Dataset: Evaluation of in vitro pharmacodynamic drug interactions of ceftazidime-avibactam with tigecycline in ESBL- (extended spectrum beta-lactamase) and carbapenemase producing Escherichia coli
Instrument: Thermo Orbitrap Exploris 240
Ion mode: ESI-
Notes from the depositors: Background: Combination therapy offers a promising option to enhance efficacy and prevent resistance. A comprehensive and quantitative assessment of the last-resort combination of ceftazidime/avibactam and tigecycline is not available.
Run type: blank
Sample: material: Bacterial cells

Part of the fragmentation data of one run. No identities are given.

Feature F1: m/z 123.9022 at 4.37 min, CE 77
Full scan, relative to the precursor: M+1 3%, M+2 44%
large [above 10% of base peak]: [123.9022, 82.0411, 41.0146]
small [below 10%]: [51.3799, 63.8468, 107.6807, 40.6968, 89.7037, 105.8133]

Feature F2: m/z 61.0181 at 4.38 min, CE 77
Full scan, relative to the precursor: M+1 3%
large [above 10% of base peak]: [61.0181]

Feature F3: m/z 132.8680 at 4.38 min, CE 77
large [above 10% of base peak]: [132.8681]
small [below 10%]: [48.2527, 70.6107, 44.3727]

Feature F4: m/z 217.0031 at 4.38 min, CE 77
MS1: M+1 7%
large [above 10% of base peak]: [59.0137, 174.9930, 102.6335, 65.7236, 84.6531, 95.1986, 100.7894]

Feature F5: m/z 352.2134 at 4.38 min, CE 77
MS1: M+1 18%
large [above 10% of base peak]: [102.3875, 88.8653, 50.8472, 235.1227, 53.9282]

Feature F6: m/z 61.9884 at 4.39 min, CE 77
large [above 10% of base peak]: [61.9885]
small [below 10%]: [45.9935]

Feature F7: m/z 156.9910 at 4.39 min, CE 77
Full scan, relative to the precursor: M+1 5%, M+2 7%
large [above 10% of base peak]: [59.0139, 112.9225]
small [below 10%]: [68.8907]

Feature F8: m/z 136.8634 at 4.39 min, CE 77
large [above 10% of base peak]: [136.8629]
small [below 10%]: [72.9506, 89.9355]

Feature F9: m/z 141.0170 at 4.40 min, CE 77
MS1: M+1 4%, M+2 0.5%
large [above 10% of base peak]: [59.0139]

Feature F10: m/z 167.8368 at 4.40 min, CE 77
large [above 10% of base peak]: [132.8682, 167.8368]
small [below 10%]: [85.0069, 61.0466]

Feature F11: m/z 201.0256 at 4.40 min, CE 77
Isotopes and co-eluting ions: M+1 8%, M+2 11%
large [above 10% of base peak]: [59.0140]
small [below 10%]: [197.0837]

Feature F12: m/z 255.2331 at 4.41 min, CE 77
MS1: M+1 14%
large [above 10% of base peak]: [255.2330]
small [below 10%]: [73.8974]

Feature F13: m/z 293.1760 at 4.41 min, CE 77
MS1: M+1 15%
large [above 10% of base peak]: [221.1549, 236.1057, 220.1469]
small [below 10%]: [274.8804, 71.0141, 98.8973, 192.1168, 193.1596, 160.8115]

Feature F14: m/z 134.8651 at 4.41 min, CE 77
large [above 10% of base peak]: [134.8656]
small [below 10%]: [58.3596, 97.3736]

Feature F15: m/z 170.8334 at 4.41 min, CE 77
large [above 10% of base peak]: [170.8336, 68.9916, 101.0927]

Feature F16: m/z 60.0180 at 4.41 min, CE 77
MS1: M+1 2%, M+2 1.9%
large [above 10% of base peak]: [60.0173]

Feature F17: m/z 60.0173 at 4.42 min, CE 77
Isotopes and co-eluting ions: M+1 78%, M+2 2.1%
large [above 10% of base peak]: [60.0173]

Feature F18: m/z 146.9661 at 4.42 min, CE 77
large [above 10% of base peak]: [61.9885]
small [below 10%]: [45.9935]

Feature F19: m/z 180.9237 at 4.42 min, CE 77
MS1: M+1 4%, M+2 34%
large [above 10% of base peak]: [83.0253, 115.9361, 122.0179, 88.0870, 93.9586]

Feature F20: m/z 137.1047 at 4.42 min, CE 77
large [above 10% of base peak]: [137.1047, 94.9802, 67.9090, 119.1567, 49.0742]

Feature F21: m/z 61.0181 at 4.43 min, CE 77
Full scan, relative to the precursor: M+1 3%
large [above 10% of base peak]: [61.0182]

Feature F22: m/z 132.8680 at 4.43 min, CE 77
large [above 10% of base peak]: [132.8681]
small [below 10%]: [42.5518, 68.9857, 128.0482]

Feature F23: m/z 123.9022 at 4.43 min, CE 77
large [above 10% of base peak]: [123.9023]
small [below 10%]: [68.7093]

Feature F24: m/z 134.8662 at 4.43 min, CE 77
large [above 10% of base peak]: [134.8656]
small [below 10%]: [73.3694, 62.8573, 40.0941, 112.5665, 99.9265]

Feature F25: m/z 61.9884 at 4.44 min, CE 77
large [above 10% of base peak]: [61.9885]
small [below 10%]: [45.9935]

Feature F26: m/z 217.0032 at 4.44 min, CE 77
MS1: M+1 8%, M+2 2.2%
large [above 10% of base peak]: [59.0139, 174.9927, 73.9010, 106.1416]

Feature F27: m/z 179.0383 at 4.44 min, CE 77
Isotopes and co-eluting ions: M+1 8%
large [above 10% of base peak]: [60.8474, 52.8084]

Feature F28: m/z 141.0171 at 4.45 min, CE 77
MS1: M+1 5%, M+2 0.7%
large [above 10% of base peak]: [59.0139]

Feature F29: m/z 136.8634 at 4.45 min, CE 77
large [above 10% of base peak]: [136.8631]
small [below 10%]: [94.9812]

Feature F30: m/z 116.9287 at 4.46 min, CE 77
large [above 10% of base peak]: [116.9286, 99.9260, 50.9484]
small [below 10%]: [48.9236]

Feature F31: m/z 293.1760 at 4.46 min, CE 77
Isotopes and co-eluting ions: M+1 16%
large [above 10% of base peak]: [221.1550, 220.1469, 236.1053]
small [below 10%]: [192.1165, 274.8807, 71.0138, 219.8940, 148.1928, 96.9607, 216.2071]

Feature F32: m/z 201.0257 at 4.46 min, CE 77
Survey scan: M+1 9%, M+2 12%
large [above 10% of base peak]: [59.0139]
small [below 10%]: [201.0254, 157.0374, 155.4479, 47.6356, 106.2248]

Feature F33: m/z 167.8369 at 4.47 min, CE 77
large [above 10% of base peak]: [132.8678, 167.8373, 122.3236, 106.7629]
small [below 10%]: [58.1451, 57.4000, 46.4939]

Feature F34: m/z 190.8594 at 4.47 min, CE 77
large [above 10% of base peak]: [144.8670, 53.0604, 51.6604, 63.7899, 106.6463, 169.3875, 48.2910, 160.7879]

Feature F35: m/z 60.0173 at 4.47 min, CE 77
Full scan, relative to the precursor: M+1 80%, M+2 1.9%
large [above 10% of base peak]: [60.0173]

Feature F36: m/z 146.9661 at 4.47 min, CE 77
large [above 10% of base peak]: [61.9884]
small [below 10%]: [45.9935]

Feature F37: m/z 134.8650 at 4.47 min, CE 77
large [above 10% of base peak]: [134.8656]
small [below 10%]: [99.9258, 43.9605]

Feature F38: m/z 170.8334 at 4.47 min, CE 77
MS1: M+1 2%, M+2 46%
large [above 10% of base peak]: [170.8337, 92.0416, 85.0588]

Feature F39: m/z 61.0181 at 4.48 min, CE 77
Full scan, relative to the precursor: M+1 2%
large [above 10% of base peak]: [61.0182]

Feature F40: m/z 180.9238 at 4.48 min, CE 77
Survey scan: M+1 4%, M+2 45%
large [above 10% of base peak]: [83.0252, 180.9225, 41.0148, 112.9230]
